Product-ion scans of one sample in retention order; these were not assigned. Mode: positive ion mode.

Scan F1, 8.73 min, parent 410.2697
121.0283: 753; 121.0645: 54; 159.1187: 34; 164.0669: 61; 180.0642: 361; 181.0687: 37; 186.0657: 28; 189.0605: 28; 232.1288: 26; 243.9794: 29; 248.1274: 48; 267.1700: 28; 282.0901: 26; 285.0511: 27; 342.2045: 45; 400.1723: 30; 401.1089: 41; 410.2718: 999

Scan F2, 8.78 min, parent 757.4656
337.2028: 32; 377.2656: 604; 378.2705: 125; 403.1880: 999; 404.1906: 335

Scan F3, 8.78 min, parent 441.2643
98.9837: 78; 127.0139: 144; 137.0561: 89; 155.0089: 236; 183.0416: 725; 184.0468: 68; 201.0498: 118; 273.0757: 156; 313.2364: 57; 313.2734: 786; 314.2793: 178; 319.1935: 160; 337.2051: 203; 393.2357: 82; 403.1930: 233; 421.2762: 101; 425.3194: 51; 441.2647: 999

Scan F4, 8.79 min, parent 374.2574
85.1043: 51; 95.0843: 80; 97.0996: 48; 111.0811: 37; 130.9996: 64; 133.1027: 38; 149.0128: 81; 197.1206: 131; 206.1252: 68; 216.0364: 43; 256.0304: 38; 263.2428: 72; 319.1936: 148; 320.1984: 72; 337.2069: 306; 337.2734: 65; 355.2105: 56; 374.2569: 999

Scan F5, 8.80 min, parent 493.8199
255.1502: 15; 265.0852: 37; 310.1895: 30; 315.1838: 20; 317.1973: 16; 324.1999: 16; 329.2226: 15; 338.2242: 20; 350.2226: 16; 366.7357: 36; 368.2115: 18; 371.7348: 15; 423.2776: 40; 480.3205: 23; 491.3017: 35; 491.3376: 23; 492.2969: 23; 493.8185: 999

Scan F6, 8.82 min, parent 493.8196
246.1493: 16; 265.1159: 21; 267.0974: 20; 272.1600: 17; 310.1922: 23; 317.2021: 15; 337.1949: 17; 338.2250: 18; 366.7389: 28; 387.7404: 22; 423.2840: 31; 479.8263: 28; 480.3232: 15; 484.8148: 21; 485.3188: 18; 491.3059: 30; 492.2982: 30; 493.8181: 999

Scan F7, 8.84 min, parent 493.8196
159.0441: 50; 201.0046: 48; 237.0087: 48; 249.0769: 72; 250.1569: 56; 253.0824: 42; 265.0805: 82; 267.1076: 52; 302.6941: 43; 310.7007: 47; 317.1803: 55; 344.7003: 42; 352.2397: 42; 366.7407: 85; 373.7445: 55; 491.2963: 464; 492.3060: 204; 493.8189: 999

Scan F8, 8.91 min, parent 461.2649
120.0917: 41; 125.1300: 43; 135.1188: 73; 147.1226: 61; 177.1660: 61; 183.0430: 46; 313.2766: 100; 322.0359: 50; 337.2783: 66; 339.2908: 306; 415.2250: 50; 430.0555: 48; 443.3505: 105; 445.3679: 57; 459.2312: 44; 459.3030: 43; 459.3488: 64; 461.2675: 999

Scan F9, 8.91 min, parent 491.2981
95.0836: 45; 235.1307: 58; 251.0715: 67; 260.1056: 44; 261.1859: 42; 264.0487: 83; 265.0872: 176; 267.0880: 52; 277.9157: 41; 319.0536: 46; 386.1205: 52; 401.2739: 43; 432.2578: 56; 488.2977: 205; 488.3698: 140; 489.3004: 168; 489.3639: 66; 491.2993: 999

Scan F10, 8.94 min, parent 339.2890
81.0687: 59; 95.0806: 53; 95.1035: 68; 97.0999: 55; 109.0997: 91; 121.1052: 86; 136.1243: 74; 141.1244: 70; 163.1477: 67; 245.0806: 61; 255.1401: 62; 310.1096: 71; 315.1043: 94; 321.1689: 62; 329.0970: 55; 331.2057: 88; 337.0961: 65; 339.2931: 999

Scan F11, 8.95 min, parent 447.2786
151.0762: 106; 152.0789: 25; 153.0544: 30; 155.0107: 105; 165.1660: 26; 173.0593: 26; 175.0871: 27; 183.0420: 157; 191.1024: 31; 321.1364: 37; 354.0430: 26; 363.2113: 39; 428.3590: 34; 445.2537: 33; 445.2899: 45; 445.3295: 62; 445.3755: 33; 447.2724: 999

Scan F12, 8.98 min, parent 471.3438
123.1170: 65; 175.1488: 43; 207.1508: 62; 229.0899: 69; 231.1646: 45; 261.2266: 56; 283.1111: 46; 283.1624: 44; 358.1228: 61; 367.7087: 53; 414.3061: 51; 421.1830: 61; 435.3299: 56; 455.3575: 68; 468.3508: 45; 469.1975: 52; 469.3054: 121; 471.3446: 999

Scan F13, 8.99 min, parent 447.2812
98.9837: 257; 130.0830: 178; 151.0732: 730; 155.0094: 655; 159.1154: 178; 163.1504: 274; 183.0427: 999; 209.1204: 199; 228.9326: 182; 229.0895: 340; 235.0669: 195; 287.0773: 191; 303.8541: 178; 385.1823: 299; 400.7229: 199; 435.6522: 182; 445.2908: 228; 445.3295: 257

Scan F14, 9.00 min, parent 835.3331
213.0528: 238; 225.1374: 54; 447.2157: 60; 475.2234: 72; 509.1942: 50; 535.2356: 70; 547.2358: 190; 548.2313: 60; 575.2296: 119; 576.2338: 117; 607.2551: 722; 608.2557: 469; 609.2682: 156; 760.3422: 51; 761.3278: 52; 803.2977: 178; 804.3165: 79; 835.3326: 999

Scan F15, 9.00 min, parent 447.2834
141.0914: 114; 155.0101: 191; 160.1219: 146; 161.1343: 114; 183.0418: 694; 203.1820: 111; 323.1521: 126; 340.7049: 143; 348.2821: 123; 351.0824: 117; 377.2351: 111; 386.3192: 111; 393.7298: 114; 402.7435: 111; 409.3043: 111; 430.0913: 120; 445.2828: 114; 447.2783: 999

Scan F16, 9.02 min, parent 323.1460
153.0642: 64; 159.0417: 69; 175.0389: 95; 183.0654: 81; 241.0491: 213; 253.0843: 123; 255.0650: 226; 271.0977: 175; 273.1152: 125; 280.9961: 74; 281.0749: 694; 282.0809: 115; 294.0736: 123; 297.1049: 116; 299.0844: 105; 300.0906: 81; 301.0842: 66; 323.1469: 999

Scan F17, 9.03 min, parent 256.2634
88.0756: 40; 102.0906: 29; 128.0597: 28; 159.0431: 29; 189.0530: 67; 201.0529: 129; 202.0220: 37; 203.0347: 28; 205.0493: 103; 213.0559: 35; 217.0503: 91; 226.0620: 25; 227.0700: 214; 229.0493: 532; 231.0664: 29; 243.0687: 39; 244.0708: 84; 256.2639: 999

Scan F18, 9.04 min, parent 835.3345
212.0735: 181; 213.0577: 999; 232.1573: 199; 380.2369: 199; 443.1402: 177; 487.2768: 288; 509.2600: 192; 533.4303: 188; 535.2388: 170; 537.2553: 173; 547.2353: 376; 550.2460: 173; 573.1937: 217; 591.3023: 166; 607.2559: 535; 608.2525: 582; 748.4760: 173; 835.3316: 704

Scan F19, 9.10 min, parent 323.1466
155.0869: 39; 169.1628: 33; 199.0796: 38; 211.0785: 42; 215.0702: 39; 227.0709: 71; 239.0713: 99; 241.0493: 40; 253.0764: 44; 255.0652: 80; 281.0770: 360; 282.0860: 62; 293.7580: 31; 297.1128: 84; 299.0894: 107; 321.1465: 41; 321.2434: 33; 323.1463: 999

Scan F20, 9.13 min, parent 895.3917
293.1753: 121; 315.1555: 112; 450.2039: 148; 523.2689: 129; 524.2693: 132; 579.2596: 223; 583.2844: 182; 592.2192: 112; 611.2881: 522; 612.2872: 416; 621.2911: 140; 622.2706: 180; 649.3011: 318; 650.2988: 157; 653.2928: 999; 654.2934: 244; 654.3434: 144; 895.3934: 310

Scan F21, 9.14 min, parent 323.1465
115.9635: 82; 131.0508: 157; 181.0904: 90; 227.0702: 115; 238.0553: 96; 239.0714: 132; 241.0506: 357; 255.0661: 125; 256.0818: 98; 259.0966: 104; 271.0957: 115; 281.0352: 104; 281.0788: 564; 285.1078: 198; 290.0805: 142; 297.1123: 104; 300.6934: 86; 323.1432: 999

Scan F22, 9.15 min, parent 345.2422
81.0308: 195; 83.0854: 144; 107.0777: 68; 125.0653: 71; 136.0826: 69; 151.0898: 117; 153.0642: 59; 163.1496: 69; 168.0888: 115; 183.1110: 999; 184.1140: 218; 185.1221: 64; 213.0773: 66; 243.1698: 186; 244.1736: 71; 266.0794: 68; 299.1250: 63; 321.1991: 63

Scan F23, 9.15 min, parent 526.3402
123.0432: 71; 176.9797: 96; 181.0841: 84; 183.0451: 85; 209.0647: 73; 237.0059: 111; 265.0845: 523; 266.0869: 100; 276.0795: 73; 281.0753: 131; 299.0953: 100; 305.1624: 89; 319.1760: 73; 323.3999: 134; 492.7411: 78; 523.3282: 96; 524.3536: 114; 526.3370: 999

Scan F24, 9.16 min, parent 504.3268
83.0844: 34; 187.0390: 32; 187.1672: 32; 222.1392: 34; 227.0288: 42; 229.0528: 47; 241.1027: 30; 259.0952: 39; 281.0716: 36; 281.0898: 37; 465.3314: 109; 481.3343: 34; 501.2889: 50; 501.3398: 451; 501.7502: 34; 501.8505: 57; 502.3508: 248; 504.3261: 999

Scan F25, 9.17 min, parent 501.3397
116.0075: 65; 121.0982: 69; 131.0816: 63; 144.0824: 76; 145.0999: 74; 167.9790: 92; 219.1754: 117; 245.0917: 63; 254.2169: 77; 259.1016: 66; 277.1791: 85; 280.2715: 69; 294.1058: 63; 295.1472: 63; 315.0522: 66; 372.2897: 96; 498.3610: 72; 501.3414: 999

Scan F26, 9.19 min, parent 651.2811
323.1468: 181; 447.2244: 96; 462.1998: 107; 463.2424: 101; 471.2102: 113; 475.2148: 170; 490.2039: 223; 501.2155: 142; 517.2216: 253; 518.2230: 119; 529.2167: 163; 545.2191: 648; 563.2344: 118; 573.2163: 151; 605.2388: 476; 606.2379: 133; 648.4330: 127; 651.2841: 999

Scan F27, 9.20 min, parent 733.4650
334.1175: 269; 335.1241: 425; 336.1284: 105; 349.1428: 31; 350.1450: 38; 353.2654: 166; 354.2675: 30; 355.1933: 32; 403.1880: 999; 404.1903: 341; 405.1954: 40

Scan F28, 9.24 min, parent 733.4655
295.1968: 35; 313.2039: 39; 319.0963: 36; 334.1175: 253; 335.1250: 418; 336.1299: 106; 353.2643: 121; 354.2713: 34; 403.1872: 999; 404.1916: 341; 405.2012: 35

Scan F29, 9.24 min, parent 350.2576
89.0422: 146; 95.0858: 279; 97.0637: 146; 101.0586: 208; 130.9996: 291; 165.1296: 162; 223.0484: 196; 231.1397: 445; 232.9786: 171; 240.1382: 179; 290.1830: 154; 295.1890: 416; 307.1672: 150; 313.2102: 425; 316.1517: 150; 331.2078: 175; 332.2285: 166; 350.2569: 999

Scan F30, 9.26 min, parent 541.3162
123.0415: 93; 181.0446: 77; 182.0560: 134; 210.0872: 105; 223.0944: 66; 259.1055: 104; 281.0798: 999; 282.0800: 205; 299.0919: 205; 300.0799: 63; 327.1978: 70; 343.7474: 63; 373.1292: 113; 497.2913: 78; 539.3012: 74; 539.3410: 74; 539.3921: 70; 541.3201: 973

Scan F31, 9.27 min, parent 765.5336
203.0123: 7; 203.1865: 9; 221.1136: 9; 223.0905: 7; 281.0867: 8; 349.1411: 13; 361.2918: 7; 369.1752: 7; 427.2333: 7; 441.3357: 10; 637.4799: 7; 663.4878: 8; 720.5225: 7; 728.9540: 8; 748.5620: 11; 762.8079: 7; 763.5446: 7; 765.5356: 999

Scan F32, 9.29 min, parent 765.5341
133.0991: 7; 178.9618: 7; 203.0848: 6; 208.0743: 8; 229.0469: 7; 281.0796: 10; 287.2168: 7; 323.0921: 6; 327.1635: 9; 328.1604: 9; 359.0230: 7; 447.0376: 7; 460.3239: 7; 557.0896: 7; 621.8137: 9; 699.2593: 6; 744.5643: 10; 765.5330: 999

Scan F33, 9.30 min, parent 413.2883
85.9660: 70; 95.0867: 42; 127.0719: 44; 189.1604: 58; 191.1816: 69; 241.1713: 52; 257.0774: 47; 329.1390: 54; 331.2156: 69; 350.0524: 44; 351.2200: 54; 374.0606: 51; 405.1315: 46; 411.1248: 95; 411.2779: 43; 411.3084: 126; 411.3535: 45; 413.2860: 999

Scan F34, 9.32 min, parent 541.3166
124.0456: 83; 137.0564: 71; 181.0865: 57; 195.1024: 74; 210.0845: 57; 223.0991: 87; 227.0716: 94; 239.0899: 90; 259.0924: 237; 281.0756: 914; 282.0672: 85; 299.0859: 139; 309.1322: 224; 321.1347: 71; 337.1347: 59; 373.1329: 181; 539.3185: 82; 541.3174: 999

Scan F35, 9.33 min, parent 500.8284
181.1717: 13; 210.1430: 13; 250.1583: 25; 302.6860: 14; 317.2011: 42; 322.1993: 18; 345.2355: 23; 365.2316: 13; 373.7441: 44; 374.2483: 43; 379.2414: 13; 396.2596: 18; 430.2903: 59; 430.7896: 16; 486.8337: 30; 487.3310: 27; 492.3254: 14; 500.8278: 999

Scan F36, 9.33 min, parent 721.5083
89.0593: 22; 128.1522: 17; 147.1209: 16; 176.0446: 17; 207.1350: 16; 265.0842: 23; 281.1703: 27; 344.2053: 17; 345.2387: 17; 479.3439: 21; 500.8263: 38; 501.3254: 43; 503.2283: 21; 503.8202: 17; 595.3358: 19; 647.9457: 17; 718.7826: 17; 721.5077: 999

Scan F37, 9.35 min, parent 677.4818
300.1631: 6; 317.2066: 10; 349.1362: 22; 365.2007: 6; 373.7512: 11; 500.8273: 188; 500.9129: 7; 501.3285: 65; 501.8276: 38; 502.8231: 6; 503.8351: 9; 512.3129: 9; 522.8136: 6; 571.7434: 6; 675.2808: 9; 675.3354: 8; 677.4813: 999

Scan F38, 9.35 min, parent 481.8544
86.0960: 999; 87.0989: 147; 199.1800: 111; 227.1737: 124; 240.1772: 32; 251.0702: 117; 284.1969: 143; 340.2588: 45; 368.7710: 58; 369.2736: 42; 397.2806: 69; 409.3264: 51; 425.3070: 61; 465.3430: 35; 479.3033: 36; 479.3509: 115

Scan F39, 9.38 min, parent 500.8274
121.1032: 27; 125.0950: 39; 179.0985: 32; 219.1474: 28; 229.0847: 33; 258.1868: 26; 259.0938: 43; 274.2292: 27; 303.6856: 31; 317.2121: 26; 346.2343: 26; 373.7503: 42; 387.7434: 34; 430.2836: 41; 430.7971: 27; 498.3951: 158; 499.2975: 34; 500.8282: 999

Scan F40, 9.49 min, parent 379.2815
147.0435: 78; 150.0620: 103; 157.0173: 93; 163.1433: 80; 173.0602: 152; 195.1014: 89; 201.0993: 84; 214.1718: 78; 215.0300: 129; 257.0787: 253; 271.0974: 315; 313.1436: 857; 314.1396: 160; 315.3001: 99; 333.2768: 84; 362.0768: 108; 371.1100: 101; 379.2866: 999

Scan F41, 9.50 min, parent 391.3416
83.0795: 101; 89.0597: 947; 107.0685: 99; 116.9727: 94; 133.0854: 205; 177.1085: 212; 195.0676: 128; 195.1237: 999; 211.0174: 145; 309.1523: 153; 329.2812: 106; 349.1399: 215; 350.1513: 104; 368.7744: 113; 379.1460: 109; 389.1302: 308; 389.2657: 215; 391.3365: 945

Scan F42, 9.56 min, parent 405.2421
151.1143: 287; 163.1485: 250; 187.1435: 318; 243.1024: 518; 259.0920: 256; 265.1059: 256; 267.1003: 369; 334.1177: 312; 335.1270: 693; 384.1289: 293; 387.3318: 325; 395.7359: 256; 403.1530: 269; 403.1889: 331; 403.2206: 256; 403.2890: 443; 403.3193: 999; 405.2375: 537

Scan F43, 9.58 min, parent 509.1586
90.9786: 185; 121.1007: 276; 137.1351: 177; 143.0256: 172; 145.0605: 164; 199.0749: 185; 251.0703: 331; 254.1089: 168; 265.0887: 168; 266.0664: 207; 281.0768: 999; 282.0815: 400; 299.0847: 362; 349.1660: 185; 405.3299: 207; 466.5260: 172; 467.3336: 207; 470.3744: 375

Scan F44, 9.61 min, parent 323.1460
119.0795: 67; 157.0760: 72; 168.0564: 75; 203.0745: 65; 211.0779: 133; 239.0740: 149; 240.0748: 86; 241.0562: 113; 243.0652: 130; 253.0868: 95; 255.0625: 106; 259.0588: 71; 259.1000: 77; 281.0770: 315; 282.0782: 149; 297.1154: 155; 299.1003: 82; 323.1474: 999

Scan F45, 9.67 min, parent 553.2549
121.0606: 52; 179.0374: 54; 221.2225: 48; 267.0708: 50; 269.8623: 52; 281.0742: 47; 342.0982: 57; 369.2402: 62; 419.1894: 86; 515.3235: 55; 518.4780: 50; 530.2382: 50; 540.4058: 53; 550.3687: 49; 551.3322: 57; 551.4028: 65; 551.5056: 53; 553.2589: 999

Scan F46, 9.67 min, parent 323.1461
98.0662: 91; 173.0569: 103; 213.0551: 101; 217.0506: 105; 239.0690: 240; 241.0507: 111; 243.0647: 129; 250.1430: 107; 255.0631: 199; 258.1591: 81; 259.1082: 101; 261.8953: 77; 271.0996: 161; 281.0764: 590; 285.1164: 254; 297.1183: 101; 299.0792: 105; 323.1484: 999

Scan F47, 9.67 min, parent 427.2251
123.1166: 98; 125.1324: 98; 155.1064: 85; 164.1501: 59; 181.0840: 75; 185.1317: 61; 207.1823: 66; 237.1100: 63; 271.2141: 67; 282.1992: 67; 306.0455: 90; 311.2961: 74; 332.0266: 69; 379.0632: 122; 408.2766: 61; 425.2199: 79; 425.3022: 82; 427.2250: 999

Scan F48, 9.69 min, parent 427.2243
101.0632: 23; 123.1174: 27; 138.0632: 23; 139.9762: 25; 147.1169: 22; 167.0427: 24; 195.1431: 32; 235.1344: 26; 289.1770: 22; 345.2984: 22; 367.2998: 26; 381.0206: 25; 408.2137: 27; 409.3101: 31; 425.2123: 61; 425.2632: 52; 425.3282: 39; 427.2253: 999

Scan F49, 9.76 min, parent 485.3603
80.9505: 151; 123.0802: 155; 133.1031: 158; 177.0510: 134; 187.0433: 203; 203.1800: 261; 217.0353: 137; 229.0856: 185; 239.1486: 189; 259.0934: 587; 333.6803: 182; 365.3469: 134; 398.3098: 137; 419.3062: 151; 469.3434: 192; 483.2586: 185; 483.3531: 271; 485.3647: 999

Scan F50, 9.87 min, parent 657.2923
407.2232: 203; 423.2205: 304; 427.2308: 999; 479.2529: 339; 480.2095: 192; 480.2510: 292; 481.2267: 368; 482.2365: 224; 497.2672: 295; 523.2275: 248; 524.2331: 439; 525.2379: 245; 528.3869: 197; 584.2576: 212; 611.2552: 970; 612.2505: 407; 613.3085: 439; 614.3112: 445

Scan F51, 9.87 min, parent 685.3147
115.0715: 59; 121.1027: 79; 177.1139: 59; 187.0803: 66; 213.0518: 78; 235.0010: 83; 251.0657: 61; 252.0746: 62; 265.0832: 88; 274.0707: 61; 427.1880: 83; 427.2234: 999; 428.2289: 120; 444.2414: 83; 499.3023: 71; 499.3956: 64; 683.3323: 62; 683.4503: 127

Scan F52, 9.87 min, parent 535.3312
168.0786: 119; 185.1531: 134; 194.0082: 114; 196.1127: 289; 252.1760: 779; 253.1779: 439; 281.0808: 999; 282.0869: 175; 299.0958: 137; 311.2957: 114; 345.6654: 119; 369.7445: 137; 491.3432: 160; 521.3538: 114; 532.3699: 195; 532.4024: 170; 533.3467: 215; 535.3392: 172

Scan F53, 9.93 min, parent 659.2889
87.0414: 99; 123.0383: 91; 198.0803: 107; 217.0875: 159; 229.0826: 144; 271.1046: 106; 313.2049: 202; 331.2153: 192; 379.2131: 98; 403.1852: 112; 413.3497: 177; 424.2532: 180; 536.4984: 129; 656.3989: 104; 657.2710: 111; 657.3150: 96; 657.4279: 136; 659.2863: 999

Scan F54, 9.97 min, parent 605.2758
81.0306: 32; 243.1769: 35; 345.2409: 71; 349.1398: 166; 350.1491: 38; 445.2000: 45; 472.2285: 51; 473.2345: 56; 474.2390: 115; 475.2430: 36; 487.2458: 146; 488.2496: 30; 531.2343: 77; 532.2439: 93; 533.2565: 160; 534.2644: 53; 602.4314: 29; 605.2767: 999

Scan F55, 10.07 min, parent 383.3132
143.0175: 9; 187.0367: 14; 195.0800: 10; 203.0316: 9; 215.0671: 13; 255.1111: 12; 256.1141: 12; 257.0778: 32; 295.1546: 10; 313.0945: 10; 313.1424: 111; 314.1437: 32; 320.2035: 12; 367.1748: 10; 381.2079: 26; 381.2738: 12; 381.3055: 14; 383.3132: 999

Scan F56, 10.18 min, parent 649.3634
95.0874: 260; 105.0322: 572; 127.0801: 133; 161.0234: 127; 231.0961: 115; 254.1174: 999; 299.0739: 139; 321.1473: 151; 372.2773: 127; 405.6864: 115; 422.2146: 112; 509.2792: 148; 555.8714: 115; 593.3242: 121; 625.3012: 121; 646.4255: 154; 647.3212: 176; 647.4758: 575

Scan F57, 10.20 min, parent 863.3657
213.0546: 365; 447.2068: 106; 475.2126: 163; 476.2149: 149; 503.2082: 103; 535.2437: 215; 547.2256: 134; 575.2645: 999; 576.2678: 507; 577.2842: 146; 603.2566: 204; 604.2601: 167; 635.2880: 711; 636.2914: 508; 637.2900: 335; 638.2961: 180; 831.3386: 101; 863.3643: 852

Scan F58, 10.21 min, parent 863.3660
185.0575: 105; 213.0537: 252; 448.2184: 85; 475.2111: 183; 476.2170: 109; 487.2145: 88; 535.2366: 150; 575.2630: 999; 576.2701: 451; 577.2745: 102; 603.2559: 195; 604.2739: 252; 635.2864: 520; 636.2922: 415; 637.3013: 151; 831.3351: 201; 832.3380: 126; 863.3669: 915

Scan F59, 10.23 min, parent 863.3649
213.0553: 349; 381.2971: 118; 447.2177: 151; 475.2210: 229; 476.2123: 126; 536.2369: 106; 575.2687: 999; 576.2692: 327; 577.2861: 115; 603.2623: 266; 604.2668: 98; 635.2795: 329; 636.2936: 344; 637.2828: 86; 755.1125: 88; 832.3401: 129; 861.5706: 103; 863.3680: 622

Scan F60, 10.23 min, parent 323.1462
123.0400: 76; 155.0836: 72; 156.0539: 100; 203.0342: 66; 211.0735: 223; 229.0490: 100; 241.0488: 412; 253.0876: 65; 255.0462: 87; 255.0668: 144; 265.1420: 89; 271.0932: 227; 281.0801: 238; 282.1256: 66; 283.0944: 65; 297.1145: 262; 321.1672: 135; 323.1480: 999

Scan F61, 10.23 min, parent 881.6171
162.9075: 40; 363.7705: 33; 369.1367: 36; 381.2966: 83; 399.2840: 34; 404.2083: 42; 427.2382: 32; 428.1595: 39; 523.3610: 34; 527.2749: 41; 587.2042: 33; 590.5176: 37; 591.2592: 35; 592.2610: 36; 787.1980: 34; 879.3539: 38; 879.5083: 42; 881.6198: 999

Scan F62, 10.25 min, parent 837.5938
149.1313: 20; 209.0835: 20; 237.1049: 19; 351.1750: 17; 379.2904: 18; 381.2997: 85; 415.2710: 17; 477.3358: 67; 478.3474: 21; 479.3434: 75; 481.3379: 46; 533.7327: 24; 623.8851: 17; 673.4898: 18; 834.5302: 18; 835.5074: 20; 835.6138: 21; 837.5899: 999

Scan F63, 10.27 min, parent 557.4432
112.0287: 50; 135.1198: 41; 149.0103: 47; 175.1490: 40; 245.1577: 59; 313.2750: 63; 323.2286: 44; 341.2328: 33; 359.2477: 41; 378.2888: 999; 378.7899: 594; 379.2952: 89; 398.8129: 38; 415.2702: 61; 537.3846: 42; 555.2939: 80; 555.3630: 42; 557.4434: 172

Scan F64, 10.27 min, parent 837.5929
121.0983: 57; 245.1569: 50; 381.2966: 128; 465.2434: 46; 475.3050: 48; 476.2505: 51; 477.3318: 122; 478.3394: 97; 479.3470: 359; 480.3499: 57; 481.3163: 65; 481.3743: 134; 482.3336: 65; 482.3741: 90; 483.3623: 63; 833.5577: 85; 835.5797: 85; 837.5949: 999

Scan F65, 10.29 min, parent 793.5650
178.1205: 12; 323.2220: 24; 324.2304: 15; 336.0453: 13; 342.3006: 14; 359.2491: 13; 361.2754: 18; 375.0324: 15; 435.3156: 13; 437.1649: 22; 438.1970: 13; 439.2597: 23; 520.4148: 12; 590.0755: 13; 601.0894: 15; 791.5361: 23; 791.9760: 14; 793.5635: 999

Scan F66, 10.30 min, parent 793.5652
114.0676: 19; 144.0034: 19; 145.0013: 17; 184.0764: 18; 323.1573: 20; 331.2600: 22; 332.2752: 18; 337.2826: 17; 349.1411: 42; 361.2649: 22; 381.3025: 26; 406.2893: 17; 410.2630: 25; 475.2241: 20; 481.3470: 23; 664.6476: 22; 791.5396: 33; 793.5630: 999

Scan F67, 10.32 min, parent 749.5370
129.0700: 11; 187.1487: 16; 217.1114: 13; 272.2583: 12; 293.1282: 11; 333.2470: 11; 451.2689: 15; 460.2578: 11; 461.1934: 10; 496.2888: 12; 497.2805: 14; 507.9877: 11; 521.2606: 11; 565.3820: 11; 685.5104: 12; 747.4756: 19; 747.5184: 26; 749.5387: 999

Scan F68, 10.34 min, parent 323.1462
129.0706: 85; 183.0797: 68; 185.0586: 92; 202.1715: 67; 217.0529: 93; 224.0940: 82; 229.0529: 64; 239.0671: 224; 255.0668: 64; 259.0957: 80; 271.0938: 152; 281.0789: 311; 285.1097: 121; 297.1103: 81; 299.0910: 93; 315.0200: 68; 321.1498: 90; 323.1471: 999

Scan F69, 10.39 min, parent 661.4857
111.1142: 9; 237.1113: 10; 241.0310: 8; 273.1893: 9; 306.1843: 8; 337.1062: 8; 374.2772: 9; 401.2641: 8; 403.1817: 10; 516.5318: 8; 537.2271: 8; 601.2515: 11; 614.1219: 8; 618.0542: 8; 624.3262: 8; 658.2746: 21; 658.5524: 9; 661.4861: 999

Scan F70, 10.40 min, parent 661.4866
81.0677: 8; 157.1028: 11; 167.1066: 8; 215.1411: 9; 229.0856: 11; 278.2868: 10; 319.2280: 13; 334.1123: 10; 350.1283: 11; 395.2316: 10; 396.3558: 11; 403.1903: 27; 404.1909: 16; 489.3522: 9; 619.2941: 9; 658.5488: 8; 659.4506: 13; 661.4855: 999

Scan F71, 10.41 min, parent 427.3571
107.0881: 159; 109.0991: 214; 111.1153: 257; 121.1036: 204; 123.1146: 304; 161.1336: 322; 173.1324: 171; 177.1651: 257; 179.0679: 156; 190.1662: 184; 203.1813: 176; 281.0736: 191; 409.3459: 294; 410.3549: 156; 425.2169: 191; 425.3066: 284; 425.3399: 274; 427.3607: 999

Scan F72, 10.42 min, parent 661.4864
123.0579: 41; 138.0590: 44; 175.1323: 41; 217.1236: 39; 247.1695: 40; 301.0366: 49; 403.1739: 53; 446.1966: 41; 497.1395: 50; 523.4810: 39; 525.3103: 38; 532.3175: 40; 536.5096: 41; 543.5671: 38; 641.3720: 43; 659.4120: 49; 659.4944: 61; 661.4885: 999

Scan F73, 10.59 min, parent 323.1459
81.0668: 85; 115.9608: 83; 149.0958: 166; 175.0358: 95; 185.1355: 90; 211.0753: 141; 213.0534: 235; 219.9432: 83; 221.2228: 85; 229.0596: 97; 239.0708: 358; 241.0515: 487; 261.2717: 92; 271.1006: 175; 281.0786: 411; 297.1176: 378; 311.1157: 129; 323.1469: 999

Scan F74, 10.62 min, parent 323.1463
183.0815: 190; 187.0622: 96; 213.0523: 101; 217.0767: 125; 227.0738: 157; 239.0700: 309; 241.0491: 119; 253.0912: 116; 255.0655: 172; 265.0911: 123; 271.0921: 235; 281.0789: 426; 281.1118: 112; 282.0841: 152; 290.1974: 141; 297.1140: 258; 321.1382: 143; 323.1474: 999

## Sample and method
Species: Citrus sinensis
MS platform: maXis 4G
Preparation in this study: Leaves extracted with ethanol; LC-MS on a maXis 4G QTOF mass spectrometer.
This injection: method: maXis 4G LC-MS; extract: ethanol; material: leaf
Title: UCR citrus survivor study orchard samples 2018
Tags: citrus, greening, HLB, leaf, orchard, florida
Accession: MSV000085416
